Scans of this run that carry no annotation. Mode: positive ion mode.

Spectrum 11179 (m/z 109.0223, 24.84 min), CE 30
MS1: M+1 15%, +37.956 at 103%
67.054, 344
67.935, 516
77.001, 999
77.999, 923
86.007, 982
87.004, 898

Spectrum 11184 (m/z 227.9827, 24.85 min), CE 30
81.070, 369
95.086, 556
97.101, 269
114.971, 437
163.941, 999
175.149, 595
182.105, 261
186.956, 462
193.159, 567

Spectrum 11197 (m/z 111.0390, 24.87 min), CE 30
77.999, 67
78.999, 224
87.005, 67
88.005, 999
97.010, 182

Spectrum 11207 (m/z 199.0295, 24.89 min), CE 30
69.070, 267
74.096, 999
106.992, 941
113.984, 395
125.003, 634
129.980, 500
139.964, 404
157.974, 577
158.003, 995
175.985, 302

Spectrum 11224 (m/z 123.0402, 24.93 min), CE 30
66.884, 260
72.937, 999
85.984, 290
90.948, 715
95.049, 416
99.948, 433
100.025, 484
113.964, 997

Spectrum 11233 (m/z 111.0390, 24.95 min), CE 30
77.999, 86
78.999, 275
87.004, 106
88.005, 999
97.010, 135

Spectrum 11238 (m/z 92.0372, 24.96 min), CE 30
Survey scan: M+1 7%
52.019, 999
52.658, 83
80.590, 92
89.002, 504
92.037, 122

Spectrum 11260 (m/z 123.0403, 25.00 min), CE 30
72.937, 999
90.948, 479
95.049, 427
99.948, 500
113.964, 557

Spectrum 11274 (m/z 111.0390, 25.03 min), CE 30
77.999, 92
78.999, 267
87.004, 110
88.005, 999
97.010, 167

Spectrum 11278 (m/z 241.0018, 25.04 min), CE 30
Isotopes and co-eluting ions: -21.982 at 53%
74.730, 495
78.612, 492
87.753, 462
122.143, 558
158.948, 945
176.960, 999

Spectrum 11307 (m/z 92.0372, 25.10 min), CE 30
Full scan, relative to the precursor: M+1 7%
52.019, 999
60.958, 170
79.997, 186
89.002, 709
92.037, 226

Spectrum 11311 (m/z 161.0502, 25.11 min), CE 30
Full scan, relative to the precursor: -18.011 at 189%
57.935, 121
73.028, 137
97.992, 140
101.950, 828
114.956, 234
114.971, 241
116.983, 97
119.960, 293
120.024, 191
131.974, 117
132.968, 165
137.987, 351
138.034, 999
161.050, 343

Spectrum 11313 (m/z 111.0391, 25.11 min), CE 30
77.999, 132
78.999, 230
87.005, 130
88.005, 999
97.010, 168

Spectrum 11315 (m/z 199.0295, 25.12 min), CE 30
69.070, 279
74.096, 816
100.076, 263
106.992, 719
113.984, 655
125.002, 739
129.979, 470
139.963, 427
157.974, 575
158.003, 999

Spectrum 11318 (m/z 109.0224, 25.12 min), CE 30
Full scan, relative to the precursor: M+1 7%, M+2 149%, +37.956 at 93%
67.054, 256
67.935, 650
77.001, 999
77.999, 622
86.007, 824
87.004, 617

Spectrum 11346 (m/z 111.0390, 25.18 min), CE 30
70.942, 45
77.999, 172
78.999, 193
87.005, 109
88.005, 999
97.010, 178

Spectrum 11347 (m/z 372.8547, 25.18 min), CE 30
54.876, 70
62.269, 57
66.411, 64
100.295, 64
107.967, 999
337.902, 70

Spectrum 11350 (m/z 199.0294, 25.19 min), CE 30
74.097, 999
106.992, 709
113.984, 501
125.003, 497
129.980, 324
139.963, 437
157.975, 320
158.003, 541

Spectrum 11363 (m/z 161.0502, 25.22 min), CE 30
55.935, 137
97.991, 136
101.950, 801
114.956, 308
114.971, 234
116.002, 124
116.974, 90
116.983, 135
119.960, 255
120.023, 192
132.968, 169
137.987, 425
138.034, 999
161.050, 324

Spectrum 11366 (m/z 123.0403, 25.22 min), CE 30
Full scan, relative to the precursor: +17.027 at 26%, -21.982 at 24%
59.987, 296
59.991, 365
72.937, 999
82.014, 558
90.948, 662
95.049, 797
100.024, 530
113.963, 883

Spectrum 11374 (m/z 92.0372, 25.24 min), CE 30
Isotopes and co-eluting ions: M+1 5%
52.019, 999
59.930, 121
89.002, 816
92.037, 163

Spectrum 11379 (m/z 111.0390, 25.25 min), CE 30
55.054, 57
70.942, 44
77.999, 119
78.999, 230
87.005, 65
88.005, 999
97.010, 174

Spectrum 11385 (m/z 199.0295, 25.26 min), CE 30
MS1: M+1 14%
74.097, 870
77.042, 310
83.086, 319
100.076, 331
106.992, 922
113.984, 573
125.003, 690
126.073, 349
129.979, 549
139.964, 346
157.974, 836
158.003, 999

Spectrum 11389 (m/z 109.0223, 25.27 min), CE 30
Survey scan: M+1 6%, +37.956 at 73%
67.054, 308
67.935, 739
77.001, 659
77.999, 596
86.007, 982
86.993, 194
87.004, 999
89.981, 154

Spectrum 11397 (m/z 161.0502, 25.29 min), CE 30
55.935, 95
97.992, 170
101.950, 779
114.957, 205
114.971, 394
116.002, 109
119.961, 257
120.024, 219
132.969, 239
137.971, 106
137.988, 372
138.034, 999
161.051, 349

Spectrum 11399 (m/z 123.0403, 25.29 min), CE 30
72.937, 999
85.006, 234
85.934, 242
90.948, 404
95.049, 482
99.948, 553
100.024, 504
113.964, 605

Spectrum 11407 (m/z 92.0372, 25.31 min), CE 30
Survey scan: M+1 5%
52.019, 999
81.880, 136
89.002, 519
90.001, 118
92.037, 184

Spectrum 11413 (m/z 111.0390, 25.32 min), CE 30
69.934, 43
77.999, 49
78.999, 139
87.005, 81
88.005, 999
97.010, 124

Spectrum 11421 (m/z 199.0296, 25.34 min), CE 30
61.979, 294
69.070, 611
74.096, 940
100.076, 394
106.992, 887
111.117, 307
111.968, 385
113.984, 753
125.003, 662
129.979, 528
139.964, 376
157.974, 854
158.003, 999
175.986, 548

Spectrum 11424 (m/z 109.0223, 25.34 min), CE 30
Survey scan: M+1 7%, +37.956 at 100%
67.054, 258
67.935, 779
77.001, 818
77.999, 623
86.007, 999
87.004, 907

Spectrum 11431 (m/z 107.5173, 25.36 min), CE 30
50.076, 279
71.068, 696
79.055, 449
89.079, 999

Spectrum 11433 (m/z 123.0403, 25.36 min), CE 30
72.937, 999
90.948, 377
95.050, 690
99.948, 424
100.025, 460
113.964, 748

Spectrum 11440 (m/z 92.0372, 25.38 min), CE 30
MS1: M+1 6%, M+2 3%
52.019, 999
79.997, 199
89.002, 752
89.527, 157

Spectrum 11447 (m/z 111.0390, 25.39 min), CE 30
70.942, 77
77.999, 132
78.999, 230
87.004, 134
88.005, 999
91.003, 48
94.115, 44
97.010, 171

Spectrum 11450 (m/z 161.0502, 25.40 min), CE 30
55.935, 141
97.991, 117
101.950, 788
114.956, 172
114.971, 222
116.974, 112
116.982, 112
119.960, 235
120.024, 245
132.968, 156
132.978, 132
137.987, 524
138.034, 999
161.050, 259

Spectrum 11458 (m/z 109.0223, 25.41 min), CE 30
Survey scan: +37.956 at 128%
56.916, 198
67.054, 415
67.059, 199
67.935, 733
77.001, 999
77.999, 718
86.007, 817
87.004, 763

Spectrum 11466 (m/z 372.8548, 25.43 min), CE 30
67.033, 78
107.967, 999
293.047, 80
325.282, 85

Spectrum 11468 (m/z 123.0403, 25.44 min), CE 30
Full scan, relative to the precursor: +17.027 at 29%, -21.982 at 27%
72.937, 999
82.014, 418
90.948, 953
95.050, 501
99.948, 316
100.024, 484
113.964, 895

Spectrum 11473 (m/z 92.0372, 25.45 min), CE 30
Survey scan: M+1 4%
52.019, 999
76.859, 152
89.002, 774

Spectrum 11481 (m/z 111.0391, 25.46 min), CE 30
70.942, 45
77.999, 86
78.999, 197
87.004, 153
88.005, 999
97.010, 170

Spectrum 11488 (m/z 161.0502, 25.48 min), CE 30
55.935, 110
97.991, 89
101.950, 769
114.956, 210
114.972, 363
116.983, 96
119.960, 223
120.024, 233
131.974, 90
132.969, 130
137.971, 89
137.987, 502
138.034, 999
161.050, 216

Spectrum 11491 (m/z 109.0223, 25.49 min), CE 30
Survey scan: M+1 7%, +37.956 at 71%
67.054, 321
67.935, 798
77.001, 956
77.999, 403
86.007, 999
87.004, 513

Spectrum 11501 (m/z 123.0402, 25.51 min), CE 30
72.937, 999
81.070, 494
82.014, 308
90.948, 681
95.049, 638
99.948, 671
100.024, 533
102.889, 320
107.087, 423
113.964, 935

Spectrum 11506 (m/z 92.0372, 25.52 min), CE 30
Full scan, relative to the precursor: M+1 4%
52.019, 999
59.930, 289
79.997, 339
89.002, 976

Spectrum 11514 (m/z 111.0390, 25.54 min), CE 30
51.050, 42
55.055, 56
77.999, 75
78.999, 126
87.004, 164
88.005, 999
97.010, 73

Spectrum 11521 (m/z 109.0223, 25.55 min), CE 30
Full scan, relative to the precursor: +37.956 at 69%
67.054, 267
67.935, 999
77.001, 642
77.999, 280
86.007, 963
87.005, 741

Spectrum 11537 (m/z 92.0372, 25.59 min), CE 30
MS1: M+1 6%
51.859, 189
52.019, 892
52.473, 225
65.027, 177
71.605, 177
89.002, 999

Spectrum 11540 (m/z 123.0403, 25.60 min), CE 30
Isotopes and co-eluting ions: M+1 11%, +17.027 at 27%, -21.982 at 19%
72.937, 999
73.890, 328
74.054, 335
74.986, 308
82.014, 548
90.948, 761
95.049, 675
99.949, 351
100.024, 734
109.861, 391
113.964, 890

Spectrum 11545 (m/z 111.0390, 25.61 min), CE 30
55.042, 54
57.901, 48
58.070, 45
63.892, 52
70.942, 57
77.999, 75
78.999, 202
87.004, 94
88.005, 999
97.010, 157
101.026, 56

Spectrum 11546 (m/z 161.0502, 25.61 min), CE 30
78.950, 125
96.961, 170
97.992, 136
101.950, 819
114.956, 191
114.971, 256
119.961, 281
120.024, 206
132.968, 113
132.978, 143
137.971, 127
137.987, 862
138.034, 999
161.050, 352

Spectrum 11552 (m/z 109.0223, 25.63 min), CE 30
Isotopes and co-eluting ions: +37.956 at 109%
67.054, 402
67.935, 999
77.001, 711
77.999, 403
81.070, 198
86.007, 491
87.005, 565
89.101, 199
100.116, 182

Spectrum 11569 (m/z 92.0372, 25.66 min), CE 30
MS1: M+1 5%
52.018, 999
53.848, 217
56.737, 205
78.562, 205
88.549, 236
89.002, 874

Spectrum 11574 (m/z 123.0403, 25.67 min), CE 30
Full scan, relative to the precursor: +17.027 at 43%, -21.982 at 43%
67.054, 406
72.937, 680
81.070, 307
95.049, 427
99.948, 276
100.024, 430
104.042, 269
113.964, 999

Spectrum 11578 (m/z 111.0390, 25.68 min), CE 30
69.070, 67
77.999, 178
78.999, 181
87.004, 150
88.005, 999
97.010, 143

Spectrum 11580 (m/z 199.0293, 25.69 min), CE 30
65.998, 215
74.096, 999
87.093, 241
106.992, 616
113.984, 417
129.979, 587
157.975, 500
158.003, 718

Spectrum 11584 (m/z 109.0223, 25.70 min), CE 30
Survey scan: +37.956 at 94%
67.055, 182
67.935, 999
77.001, 389
77.999, 669
86.007, 463
87.004, 509
102.054, 184

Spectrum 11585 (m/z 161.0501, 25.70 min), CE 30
78.950, 178
96.961, 139
97.992, 122
101.950, 999
114.956, 185
114.971, 211
119.961, 245
120.024, 207
131.975, 110
132.969, 174
137.975, 94
137.987, 751
138.034, 930
161.051, 241

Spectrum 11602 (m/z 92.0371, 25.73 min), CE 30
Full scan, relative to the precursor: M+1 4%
52.018, 938
63.799, 263
67.464, 218
69.507, 258
77.126, 223
81.706, 232
89.002, 999

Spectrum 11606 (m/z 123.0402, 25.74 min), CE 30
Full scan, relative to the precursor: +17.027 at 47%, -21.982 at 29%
72.937, 999
75.057, 253
90.948, 581
95.049, 562
99.948, 367
100.024, 471
113.963, 649

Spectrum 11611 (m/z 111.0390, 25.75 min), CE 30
77.999, 146
78.999, 323
87.004, 122
88.005, 999
97.010, 182

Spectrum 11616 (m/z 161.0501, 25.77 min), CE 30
78.950, 161
96.961, 77
101.950, 999
114.956, 173
114.971, 284
116.002, 116
119.961, 302
120.023, 181
132.968, 94
132.978, 93
137.987, 882
138.034, 757
138.986, 81
161.051, 309

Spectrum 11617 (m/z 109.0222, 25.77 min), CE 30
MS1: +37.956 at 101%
67.054, 399
67.935, 999
77.001, 395
77.999, 222
86.007, 578
87.004, 377

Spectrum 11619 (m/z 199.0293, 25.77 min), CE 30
61.919, 301
69.070, 463
70.014, 274
74.096, 999
100.076, 506
106.992, 811
113.984, 432
117.120, 351
125.003, 435
129.979, 358
139.963, 415
157.974, 603
158.003, 721

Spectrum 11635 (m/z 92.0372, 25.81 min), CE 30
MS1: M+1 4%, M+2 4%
50.028, 190
52.019, 834
59.931, 240
79.997, 238
89.002, 999

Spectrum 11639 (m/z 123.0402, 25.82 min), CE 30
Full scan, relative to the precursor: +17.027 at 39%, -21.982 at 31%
56.902, 310
67.054, 375
72.937, 999
81.070, 460
82.014, 334
95.049, 532
100.025, 725
113.964, 609

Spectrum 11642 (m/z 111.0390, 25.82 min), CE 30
70.942, 88
78.999, 234
87.004, 162
88.005, 999
97.010, 146
109.113, 67

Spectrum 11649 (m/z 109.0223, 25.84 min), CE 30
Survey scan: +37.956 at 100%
67.054, 407
67.935, 999
77.001, 619
77.999, 472
82.950, 216
86.007, 476
87.004, 362
100.024, 215

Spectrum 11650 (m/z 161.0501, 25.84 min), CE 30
55.935, 132
78.950, 126
96.961, 97
97.992, 145
101.950, 809
114.956, 207
114.971, 214
119.960, 198
120.024, 203
132.968, 114
132.978, 108
137.987, 999
138.034, 840
161.051, 280

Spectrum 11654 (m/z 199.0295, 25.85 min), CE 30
69.070, 502
74.096, 999
88.976, 386
100.075, 520
106.992, 611
125.003, 627
129.979, 590
139.963, 473
157.974, 887
158.003, 502
172.869, 344

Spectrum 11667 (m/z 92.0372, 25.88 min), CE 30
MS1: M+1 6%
52.018, 673
85.853, 195
89.002, 999

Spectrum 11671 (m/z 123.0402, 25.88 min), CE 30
64.931, 376
67.054, 352
72.937, 999
77.056, 356
81.070, 380
82.015, 374
90.948, 502
95.049, 937
99.948, 499
100.025, 519
113.963, 971

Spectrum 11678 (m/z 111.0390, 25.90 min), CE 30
55.055, 80
69.994, 80
78.999, 176
88.005, 999
97.010, 132

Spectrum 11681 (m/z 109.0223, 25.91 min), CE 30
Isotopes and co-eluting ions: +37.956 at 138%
67.054, 375
67.935, 999
77.001, 277
77.999, 302
86.007, 648
87.004, 479

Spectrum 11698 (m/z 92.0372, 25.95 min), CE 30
52.019, 928
66.014, 301
69.091, 297
79.997, 310
82.015, 432
89.002, 999
90.001, 354

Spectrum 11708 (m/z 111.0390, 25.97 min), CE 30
70.977, 69
71.083, 71
77.999, 127
78.999, 206
79.073, 67
87.004, 119
88.005, 999
97.010, 113

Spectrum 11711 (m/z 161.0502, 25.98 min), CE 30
55.935, 84
78.950, 160
97.991, 148
101.950, 911
114.956, 145
114.971, 355
116.002, 87
119.961, 273
120.024, 224
132.977, 87
137.987, 999
138.034, 699
138.986, 108
161.050, 247

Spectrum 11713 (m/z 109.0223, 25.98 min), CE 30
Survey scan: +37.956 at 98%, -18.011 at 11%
67.054, 382
67.935, 999
77.001, 362
77.999, 406
86.007, 349
87.005, 277

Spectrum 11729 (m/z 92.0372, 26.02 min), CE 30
52.019, 734
64.740, 363
89.002, 999

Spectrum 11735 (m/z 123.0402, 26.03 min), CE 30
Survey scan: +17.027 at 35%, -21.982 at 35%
72.937, 880
81.070, 347
81.945, 318
82.014, 349
90.948, 750
95.049, 893
99.855, 288
100.025, 393
113.964, 999
117.966, 341

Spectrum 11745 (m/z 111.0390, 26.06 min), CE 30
78.999, 252
87.004, 145
88.005, 999
97.010, 139

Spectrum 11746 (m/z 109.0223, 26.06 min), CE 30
67.054, 270
67.935, 999
77.001, 267
77.999, 173
86.007, 216

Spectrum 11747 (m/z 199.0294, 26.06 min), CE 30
69.070, 559
74.096, 999
78.108, 305
93.070, 371
106.992, 719
126.945, 270
129.979, 311
150.155, 377
175.961, 355

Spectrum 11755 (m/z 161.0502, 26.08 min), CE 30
78.950, 166
96.961, 113
97.992, 154
101.950, 852
114.957, 187
114.971, 343
116.001, 91
119.960, 311
120.024, 180
132.969, 99
137.987, 999
138.034, 737
138.986, 142
161.050, 253

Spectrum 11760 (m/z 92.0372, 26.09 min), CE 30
52.018, 999
66.097, 332
78.018, 330
89.002, 811

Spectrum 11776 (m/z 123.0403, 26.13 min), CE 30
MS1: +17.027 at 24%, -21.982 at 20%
72.937, 999
81.070, 442
82.014, 461
95.049, 992
100.025, 729
113.964, 809
117.966, 711

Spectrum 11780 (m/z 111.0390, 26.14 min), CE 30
69.070, 119
77.999, 136
78.999, 196
87.004, 186
87.994, 160
88.005, 999
97.010, 242
101.024, 136

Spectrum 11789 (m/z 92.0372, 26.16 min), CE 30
50.007, 228
52.019, 532
56.803, 224
89.002, 999

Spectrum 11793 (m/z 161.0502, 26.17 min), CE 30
55.935, 59
78.950, 150
96.961, 86
97.992, 116
101.950, 699
114.956, 163
114.972, 290
116.002, 70
119.960, 279
120.024, 177
137.987, 999
138.034, 688
138.987, 97
161.050, 221

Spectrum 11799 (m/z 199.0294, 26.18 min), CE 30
55.055, 340
63.890, 298
69.070, 497
74.097, 999
106.992, 458
113.984, 387
125.003, 476
139.963, 477
158.004, 832

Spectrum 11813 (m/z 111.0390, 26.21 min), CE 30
59.990, 96
78.999, 260
80.973, 97
87.994, 130
88.005, 999
97.010, 123
106.004, 104

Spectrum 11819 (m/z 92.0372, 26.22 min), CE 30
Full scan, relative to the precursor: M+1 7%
52.018, 869
53.976, 391
79.997, 378
89.002, 999

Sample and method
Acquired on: Thermo Q Exactive Orbitrap
Run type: pooled QC
Run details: material: Feces; chromatography: Reversed phase; Thermo Hypersil GOLD aQ (100 x 2.1mm,1.9um)
Title: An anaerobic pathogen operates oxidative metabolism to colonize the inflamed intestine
